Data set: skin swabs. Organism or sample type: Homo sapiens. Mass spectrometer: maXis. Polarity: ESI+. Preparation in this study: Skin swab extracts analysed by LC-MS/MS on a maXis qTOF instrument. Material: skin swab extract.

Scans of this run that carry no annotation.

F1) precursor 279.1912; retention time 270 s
107.0835:68 149.0271:11 185.1159:13 195.1775:39 201.0451:100 215.1447:33 215.1805:36 233.1929:36 235.1867:34 263.1235:32 263.2413:32 269.1304:51 277.1339:33

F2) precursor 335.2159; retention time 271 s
91.0572:15 103.0622:21 145.0989:16 159.1168:19 181.1191:17 187.1464:16 201.1692:20 203.1737:21 219.1379:19 243.2077:55 261.2201:30 271.2040:100 272.2120:19 289.2164:53 307.2297:44 308.2265:28 317.2126:34 335.2157:50

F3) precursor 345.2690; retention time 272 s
146.0809:1 163.1095:1 226.2162:100 227.2203:9 284.2230:1 343.1866:1

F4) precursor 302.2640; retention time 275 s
83.0514:6 83.0867:5 94.0655:5 95.0839:9 135.1206:5 145.1102:6 198.1329:8 229.1128:5 232.1457:5 234.2225:4 236.2352:9 264.2349:9 265.2356:5 266.2491:100 267.2466:11 276.0390:5 284.2629:15 285.2603:5

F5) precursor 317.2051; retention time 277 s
148.0874:22 149.0750:31 149.0965:26 155.0858:22 163.1114:45 167.1042:21 197.1404:29 203.1888:34 215.1456:27 229.1730:26 253.1541:29 265.2139:23 271.2068:100 283.1651:24 283.2143:24 299.1922:26 301.1728:21 301.2277:36

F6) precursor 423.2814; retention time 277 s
87.0461:19 89.0560:13 117.0583:9 173.0186:10 175.1292:11 208.1147:9 209.0945:11 240.2292:94 241.2337:38 265.1829:12 269.1923:13 294.1911:10 306.1831:16 359.2092:13 363.2551:19 383.1497:18 421.3431:11 423.2828:100

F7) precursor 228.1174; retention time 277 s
83.0880:8 97.9996:11 99.0828:15 139.1005:7 163.0676:13 209.1555:11 228.1198:100

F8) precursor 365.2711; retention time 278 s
117.0893:23 158.1298:23 163.1500:19 175.0385:23 187.1060:18 215.1660:16 216.1705:17 240.2296:30 262.2148:48 285.2029:18 307.2700:22 317.1649:24 326.1444:16 347.1468:16 349.1951:28 349.2583:100 350.3047:18 363.2464:23

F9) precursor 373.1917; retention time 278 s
173.0793:5 173.1337:7 192.9693:5 205.0439:5 262.0869:5 270.2399:10 279.2335:4 280.1676:8 301.1224:5 302.9893:3 309.2092:5 325.2807:2 350.0061:4 354.1561:7 359.0134:10 371.0717:1 371.1811:4 371.2421:100

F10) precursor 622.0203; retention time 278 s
89.0645:25 110.0340:24 133.0871:55 172.1201:21 177.1106:31 193.0503:100 237.0774:31 243.1535:23 245.9339:33 247.1119:20 333.2243:24 385.0917:38 393.9727:29 477.9879:22 540.0046:29 590.5588:23 620.2706:49 620.3409:23

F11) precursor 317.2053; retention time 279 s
97.1128:45 123.0801:34 125.0988:43 135.1167:27 163.1106:45 187.9820:34 214.1743:30 215.1358:29 216.1484:47 229.0956:35 229.1539:30 243.1789:36 243.2086:54 256.1172:36 271.2015:100 272.2101:30 275.1810:54 300.2012:55

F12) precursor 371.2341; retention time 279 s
162.1414:54 169.1203:68 191.1068:66 192.1389:51 201.1237:60 288.2043:53 290.2129:41 293.1830:48 295.2119:56 317.1243:45 329.1961:100 330.2037:57 334.2091:93 352.2182:85 353.2318:72 354.2679:76 355.2664:65 369.2265:68

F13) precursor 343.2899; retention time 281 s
172.9544:4 183.1783:2 192.0943:7 199.1472:6 205.1227:3 213.9888:3 228.1210:10 240.2327:100 241.2316:16 264.1953:4 279.1091:3 301.7077:2 305.2601:6 319.1872:3 322.1952:4 327.1988:3 327.2498:8 343.2896:19

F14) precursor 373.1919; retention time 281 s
122.0647:100 133.0820:70 167.0801:43 175.1172:63 185.0986:84 193.0846:65 195.1699:55 222.0032:72 224.0974:87 228.1152:64 251.1486:59 279.2299:46 335.1216:58 336.3024:46 336.9847:85 337.2549:55 355.2276:45 371.2401:91

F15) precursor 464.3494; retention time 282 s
118.0829:87 146.0839:68 175.0911:71 177.1251:74 189.1447:68 213.2457:82 228.1170:80 231.1161:90 231.2156:83 250.1609:70 253.1622:84 344.1759:78 367.2509:92 423.9264:76 427.1001:78 428.2011:73 448.3294:70 462.2573:100

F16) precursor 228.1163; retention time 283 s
133.0679:100 187.8961:12 212.0277:78

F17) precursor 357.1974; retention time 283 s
115.0864:65 144.9982:68 211.0621:95 217.1187:72 228.1233:68 234.0815:44 260.0638:46 261.9388:41 265.2148:92 293.2062:56 304.1415:61 311.2155:55 312.2168:64 332.2989:48 338.1306:42 339.2180:62 341.1977:67 355.1833:100

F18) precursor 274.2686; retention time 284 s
102.0911:91 105.0520:90 155.0254:15 155.1064:100 171.0796:91 189.0825:89 191.0929:91 210.9256:75 229.1031:53 233.1917:81 235.1277:78 248.1137:99 255.2093:81 256.2636:54 258.1701:20 258.2104:53

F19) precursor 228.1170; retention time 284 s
134.9638:22 149.0840:100 169.0072:63 178.0813:83 215.1395:43 223.9864:64

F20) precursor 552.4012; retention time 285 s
87.0444:51 89.0626:47 124.0782:30 133.0858:30 146.0830:39 161.1200:33 163.1176:29 206.0557:46 221.1366:57 234.1354:32 235.1346:26 253.1789:26 268.2373:27 338.2150:100 361.2244:25 384.2286:26 509.0541:36 509.2742:28

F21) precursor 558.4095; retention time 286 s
133.0849:100 146.0932:33 175.1277:30 176.1196:23 177.1130:39 191.1332:25 193.0402:34 217.1178:21 221.1432:30 233.1730:26 243.1491:22 291.2239:25 292.8484:22 306.1550:24 498.3027:28 541.2968:27 541.3945:63 542.3909:26

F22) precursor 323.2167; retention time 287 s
99.0806:9 113.0970:5 117.0729:7 145.0926:5 147.1160:10 173.1329:39 174.1356:9 181.1023:5 195.1172:8 241.1962:31 242.1995:5 259.2061:100 261.2176:15 278.2405:5 284.8423:6 287.2114:17 305.2083:18 305.2871:6

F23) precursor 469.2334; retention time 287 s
89.0632:20 133.0872:16 170.9590:17 203.1268:14 207.1012:17 232.1342:21 235.2445:14 255.1210:15 284.1128:16 289.0929:15 304.2007:16 324.2237:14 330.3012:21 369.1657:19 391.1708:14 439.2628:17 466.3720:100 467.3755:63

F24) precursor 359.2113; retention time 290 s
161.1286:11 162.1001:11 163.0776:8 199.0935:8 205.0060:12 254.2465:8 258.0392:11 266.1643:8 273.2124:8 278.1259:10 297.2149:8 301.2228:8 316.0870:11 340.2312:9 341.2091:14 357.1990:52 357.2748:9 359.2152:100

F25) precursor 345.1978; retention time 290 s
109.0903:25 154.9725:19 190.1385:19 221.0169:15 221.0921:18 231.1395:14 235.0692:5 265.2100:19 272.2579:21 272.2843:21 273.1731:27 280.2088:19 291.1807:19 305.1089:21 343.1914:21 345.2010:100

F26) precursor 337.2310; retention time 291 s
121.0996:38 147.1191:29 165.0919:36 193.1181:29 228.1268:25 245.2221:100 246.2261:28 253.1975:32 273.2205:62 274.2286:30 282.1963:30 284.0346:31 291.2403:39 301.2164:82 317.2096:94 319.1936:29 319.2279:55 335.2230:36

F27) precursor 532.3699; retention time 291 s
87.0406:9 117.0530:10 133.0866:10 162.0337:11 163.0761:9 191.0870:9 243.1171:26 254.1384:10 271.1701:9 279.1605:9 363.1828:14 364.1944:100 365.2014:16 399.2870:9 400.3015:10 443.9645:13 444.3252:23 445.3258:12

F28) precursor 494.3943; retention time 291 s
87.0425:16 89.0616:47 131.0732:15 133.0857:24 177.1176:17 190.1439:27 207.1378:21 210.2246:15 241.2892:19 255.0833:18 256.2630:32 257.2669:15 286.2170:15 300.2916:43 344.3127:53 388.3436:100 389.3429:31 432.3728:22

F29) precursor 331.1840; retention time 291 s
161.1308:71 167.1074:100 167.1439:51 187.0300:60 212.2505:96 215.1460:68 217.0875:58 230.1337:58 232.1189:53 237.2199:57 244.0873:56 249.1802:56 251.1867:58 269.1867:55 277.2194:67 287.1999:72 297.2438:61 313.1417:64

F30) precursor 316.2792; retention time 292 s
96.0806:6 149.0658:6 159.1152:6 183.1218:6 195.0701:6 197.1974:9 201.1613:6 215.1439:11 250.2560:18 253.1940:8 262.2471:8 271.2064:21 272.2102:10 278.2486:18 280.2648:100 281.2617:33 298.2739:22 316.2823:18

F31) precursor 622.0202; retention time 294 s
175.0966:6 193.0530:6 237.0745:5 248.9154:5 287.1510:9 331.1742:8 332.1871:7 354.9442:6 356.2788:6 400.3051:11 444.3304:11 451.2412:6 452.2462:33 453.2520:12 488.3613:13 540.0049:6 620.4383:53 622.0287:100

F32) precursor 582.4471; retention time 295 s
124.0821:13 133.0858:34 133.1055:13 145.0245:15 150.0598:12 193.0489:21 220.1502:19 234.1606:14 238.2521:15 375.2251:13 376.2222:16 388.3422:100 389.3377:16 432.3704:80 433.3699:31 435.2083:16 520.4138:18 570.3787:16

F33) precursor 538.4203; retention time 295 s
103.0364:26 125.0907:19 133.0898:18 146.0909:22 219.1255:19 222.1691:27 242.1293:31 248.1873:19 269.1750:22 349.2131:23 357.1989:22 357.2607:19 388.3456:100 419.2281:19 465.7300:19 473.1364:24 521.3058:17 536.3863:17

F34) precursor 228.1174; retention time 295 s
97.9374:22 121.0875:5 142.9669:12 159.9460:14 226.0596:12 228.1168:100

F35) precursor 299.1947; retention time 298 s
123.1152:31 125.0693:59 145.1028:100 164.1186:38 175.1486:31 185.1285:32 187.1559:50 194.1299:45 231.1349:33 233.2257:32 239.2377:30 240.2338:34 245.1614:50 251.1784:65 257.2639:43 262.2244:45 283.0668:31 283.1616:35

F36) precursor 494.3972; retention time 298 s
85.0702:11 89.0620:14 134.0934:15 147.1044:11 183.0324:11 187.1414:11 212.2376:100 213.2405:25 247.1514:12 254.2521:19 260.1625:16 290.1754:14 360.2591:12 443.7373:16 450.6775:12 454.8041:11 475.2936:22 492.3488:12

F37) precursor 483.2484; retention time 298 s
87.0414:65 133.0839:87 147.0619:94 151.0969:69 199.1598:62 217.1431:69 246.1469:100 297.1295:72 301.1828:81 329.1172:69 333.7565:78 365.2024:77 381.0079:87 438.2292:72 439.1709:65 449.3508:82 474.8605:67 480.3183:72

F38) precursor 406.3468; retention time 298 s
115.0782:13 147.1119:12 152.0626:10 159.0777:14 212.2333:27 221.0400:12 248.8730:8 257.2329:14 272.1591:11 275.0686:8 339.1516:9 348.2886:14 369.2318:10 389.2233:10 391.3536:11 393.2326:10 395.6803:15 406.3501:100

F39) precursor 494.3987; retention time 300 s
89.0602:39 103.0760:40 161.1195:46 162.1432:38 183.1705:46 212.2363:49 228.1208:100 232.8338:41 241.1793:37 279.1223:37 367.1273:37 422.1610:42 457.2858:50 459.2831:39 459.3358:34 463.8280:34 476.2794:39 494.4044:52

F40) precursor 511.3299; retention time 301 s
89.0608:85 133.0835:96 171.1394:100 183.1763:88 201.1609:39 205.1636:43 206.0641:45 211.1100:45 249.1652:62 263.2430:50 266.0068:50 270.2844:55 306.6737:58 423.2537:45 492.3459:57 508.8422:52 509.2855:64 509.3362:76

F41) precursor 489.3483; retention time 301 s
111.0802:34 125.0957:100 149.0946:33 159.1116:32 163.1503:38 177.1600:42 187.1491:50 201.1625:79 214.1633:33 219.1757:42 224.1778:34 387.3251:34 403.1054:33 435.3254:32 453.3524:49 487.2793:78 487.3266:34 489.3469:59

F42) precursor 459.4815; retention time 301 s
95.0871:3 119.0828:4 130.0523:4 135.1159:4 195.1775:4 225.1644:4 228.1314:4 230.2472:100 231.2556:25 247.1676:4 256.1148:3 335.2524:3 347.1666:3 399.2799:4 419.0536:4 420.1821:5 455.9053:4 459.4853:21

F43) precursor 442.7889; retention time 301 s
101.0754:68 119.0464:72 133.0865:49 191.1279:80 199.0964:79 206.1708:79 285.1520:49 286.2092:68 294.0146:64 302.2039:82 330.1763:73 338.0243:61 397.0820:82 399.1425:68 402.1843:56 426.2448:60 437.2423:68 440.2968:100

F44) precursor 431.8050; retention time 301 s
119.0867:9 133.0874:8 137.1339:8 140.0320:8 140.0665:10 228.1199:53 228.1616:7 229.1259:11 321.0993:7 355.1176:7 397.2743:7 413.3218:8 422.2165:8 423.8122:7 429.2290:10 429.2825:100 430.2119:7 430.2807:39

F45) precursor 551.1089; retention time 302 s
87.0446:3 149.0233:32 150.0262:5 193.0495:100 194.0534:11 341.0647:10 342.0670:3 359.0738:5 359.1242:2 385.0906:42 386.0944:11 511.3398:10 533.1077:17 534.1081:4 534.1848:2 536.3743:3 549.3218:2 551.1168:3

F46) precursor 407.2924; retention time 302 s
79.0551:30 99.0802:16 157.1241:100 175.1258:14 193.0469:17 196.0411:19 201.1318:13 209.1540:19 216.1684:22 220.0987:23 238.1578:14 261.0984:15 294.1109:14 315.6639:4 323.1697:11 346.7951:11 382.1534:31 389.2361:22

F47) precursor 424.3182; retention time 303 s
98.9906:23 99.0846:13 101.0964:14 147.0996:17 157.1209:34 193.0523:12 215.1495:17 233.1790:27 272.2029:14 292.2187:12 301.1497:22 372.2596:12 377.2550:26 407.2992:100 408.3021:18 409.1164:19 422.2854:12 424.3212:34

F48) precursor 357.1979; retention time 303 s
84.0806:10 220.9375:15 225.1649:16 251.1786:13 266.1436:10 280.2346:11 296.0314:10 300.1980:11 308.9976:11 313.0472:11 313.1367:9 315.1805:9 318.2312:9 339.1968:13 340.2314:9 341.0356:12 344.9727:11 357.2018:100

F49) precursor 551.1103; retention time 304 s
123.1162:7 147.1464:7 149.0221:33 151.0781:7 193.0508:100 194.0518:27 219.1215:9 228.1239:11 233.1408:8 341.0598:10 385.0905:54 386.0959:8 387.0996:11 508.9964:10 533.1100:20 534.3341:13 535.7822:9 538.5221:7

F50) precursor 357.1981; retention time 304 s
105.0722:4 114.0866:3 163.1113:4 187.0358:9 190.0066:5 193.0581:4 204.9812:3 221.1190:4 237.0746:4 251.0102:6 262.7712:4 262.9988:5 275.1560:6 296.2378:4 311.0127:3 317.1999:4 355.2063:6 357.2024:100

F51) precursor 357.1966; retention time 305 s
91.0599:67 106.0472:53 144.0648:34 173.1337:46 194.0534:45 218.1250:42 223.1681:57 295.1662:42 300.2108:48 303.2114:50 303.2288:51 317.1273:42 317.2128:77 338.6725:50 339.1917:100 355.1905:98 355.2299:35 355.3292:35

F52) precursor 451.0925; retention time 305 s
105.0697:5 143.0338:5 157.1257:5 177.1122:7 225.0376:5 265.1830:8 287.2114:8 289.1959:4 311.1611:6 333.1616:5 357.8258:5 372.2876:6 397.9742:4 407.3333:8 417.3166:6 431.1230:4 449.3640:4 451.0991:100

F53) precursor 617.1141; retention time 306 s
103.0365:64 117.0959:92 131.1061:56 134.0891:74 170.0457:81 173.1061:67 177.1099:100 228.1179:80 259.1077:56 265.1684:84 311.2107:51 410.2479:62 414.0274:50 415.2501:61 447.7255:58 581.4225:57 599.4282:85 600.4492:66

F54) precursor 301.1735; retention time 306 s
91.0529:45 95.1001:37 101.0600:48 109.1025:57 124.1136:61 155.0910:42 158.1011:43 196.1312:46 199.1442:46 222.1388:66 237.1625:100 253.1503:46 254.1936:40 255.1718:87 256.2049:48 257.1891:46 269.0639:61 283.1625:55

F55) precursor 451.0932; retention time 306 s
166.0872:15 183.1763:19 187.1530:20 189.1640:18 212.1984:18 242.1982:20 246.1084:22 277.1777:20 283.1715:20 317.0738:18 324.2253:14 370.2183:14 388.3004:19 429.2021:21 430.2424:20 434.3318:18 449.2733:24 451.0970:100

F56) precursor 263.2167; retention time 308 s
89.0603:42 125.0995:29 133.0877:41 151.0990:100 201.1813:30 205.1120:45 206.1366:19 245.1588:32

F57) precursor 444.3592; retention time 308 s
123.1144:26 131.0711:38 133.0883:45 139.1259:24 177.1164:26 213.0209:25 222.1458:32 228.1104:40 239.1943:25 307.2606:70 308.1817:42 323.2779:39 334.7252:30 338.2939:24 359.2126:26 406.1083:33 409.1422:25 442.3549:100

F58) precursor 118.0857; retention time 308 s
91.0529:9 118.0864:100

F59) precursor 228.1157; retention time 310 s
134.9524:18 135.1474:21 139.0079:91 143.0797:100 205.0110:50 209.1229:18 211.1729:71 222.0784:70 224.9352:25

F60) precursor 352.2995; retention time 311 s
126.1019:17 141.0901:15 183.1199:20 206.1405:15 222.0492:15 229.1548:12 269.1855:11 272.2121:14 273.2180:12 289.2244:12 307.2453:100 316.1693:10 323.2475:17 329.1785:12 331.3164:16 334.3148:14 335.2209:19 336.2195:17

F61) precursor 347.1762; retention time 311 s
111.0419:64 137.0881:64 175.1111:52 185.0722:62 199.0702:48 215.1788:58 217.0890:55 217.1510:100 219.1195:55 231.0974:78 259.2015:72 280.0791:53 296.0189:56 302.2213:55 303.1975:46 308.1656:52 331.1652:50 345.2450:58

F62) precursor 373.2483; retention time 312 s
149.1327:1 247.1672:1 253.2153:1 255.1781:1 268.2621:100 269.2671:31 270.2648:2 287.1738:2 327.1783:1 331.0286:1 371.3279:19

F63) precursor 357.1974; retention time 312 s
135.0825:3 187.9761:12 204.0939:15 252.2061:11 253.0036:13 254.2147:13 268.0511:15 292.2229:12 316.1146:7 318.0893:15 338.2336:8 339.2010:27 339.2754:15 341.2183:7 357.2017:100

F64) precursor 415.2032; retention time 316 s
102.0542:4 103.0785:6 111.0450:7 119.0855:100 120.0955:11 129.0562:8 135.0838:18 136.0804:5 176.1138:5 241.1943:4 253.0883:5 281.1378:14 307.1745:5 359.1691:4 395.3040:6 396.2312:6 397.2842:6 415.2090:30

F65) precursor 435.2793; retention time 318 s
122.9242:30 141.1288:25 155.0954:28 164.1279:25 228.1229:84 244.1123:37 253.1766:39 262.1869:28 271.2260:24 286.0784:26 301.1452:22 310.7296:34 351.1836:26 390.1689:23 410.0410:29 418.2777:32 433.2489:36 435.2846:100

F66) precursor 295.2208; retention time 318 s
99.0812:8 109.0963:9 113.0984:10 121.0938:13 137.0925:10 137.1293:10 139.1096:12 147.1156:8 154.0922:9 155.0863:12 173.1356:11 181.0198:8 188.1262:9 193.0554:9 195.1376:14 211.1031:9 259.2027:12 277.2162:100

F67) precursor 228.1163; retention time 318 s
85.0642:14 115.9716:12 163.1477:10 191.1788:8 211.1673:7 228.1176:100

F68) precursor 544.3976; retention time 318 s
89.0634:69 133.0769:77 206.0520:83 209.1092:74 219.1238:73 228.1174:82 245.8941:63 274.2196:97 299.1935:61 343.2463:66 353.2362:75 431.2411:77 442.4785:71 477.7458:68 490.2367:78 527.3806:100 542.3126:87 542.3785:82

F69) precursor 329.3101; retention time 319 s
107.0722:6 121.1013:3 123.0788:2 123.1180:4 145.0987:3 163.1472:3 193.1216:3 239.1871:3 251.2019:3 257.1962:2 268.2610:100 269.1825:2 269.2648:21 277.2129:7 295.2231:11 327.1599:3 327.2186:3 329.3147:78

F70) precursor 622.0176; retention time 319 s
133.0877:40 165.1045:31 177.1148:46 212.2410:24 229.9222:45 241.9437:25 298.1706:29 301.1805:25 353.9661:33 355.1704:27 393.9738:39 415.2508:27 432.2264:25 463.7296:34 475.9930:28 540.0011:100 558.0045:40 619.4130:31

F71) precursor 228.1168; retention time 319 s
95.0833:11 131.0008:8 143.9372:11 163.9395:11 171.2006:2 174.9764:2 186.9626:11 187.0764:7 191.1407:10 206.9891:6 214.7936:2 228.1196:100

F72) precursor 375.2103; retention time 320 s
133.0881:24 166.1389:21 212.1761:20 240.1967:15 253.1901:13 269.0110:16 270.2429:100 271.1805:15 298.1501:18 334.1806:13 334.2022:16 339.2537:15 345.3058:15 358.2279:13 358.2902:13 358.3331:17 373.2085:15 373.2497:20

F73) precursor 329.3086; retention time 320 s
97.0998:12 105.0688:15 109.0984:12 123.0811:14 173.1116:13 178.0357:16 189.1151:17 210.9604:17 238.1635:16 268.2630:97 277.2744:15 283.1695:14 284.1778:13 295.2226:14 310.2220:13 313.2180:13 327.2107:16 329.3113:100

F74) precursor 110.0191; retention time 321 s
86.9948:25 89.5108:22 98.5126:100 99.0135:23 108.5185:26 110.0214:53
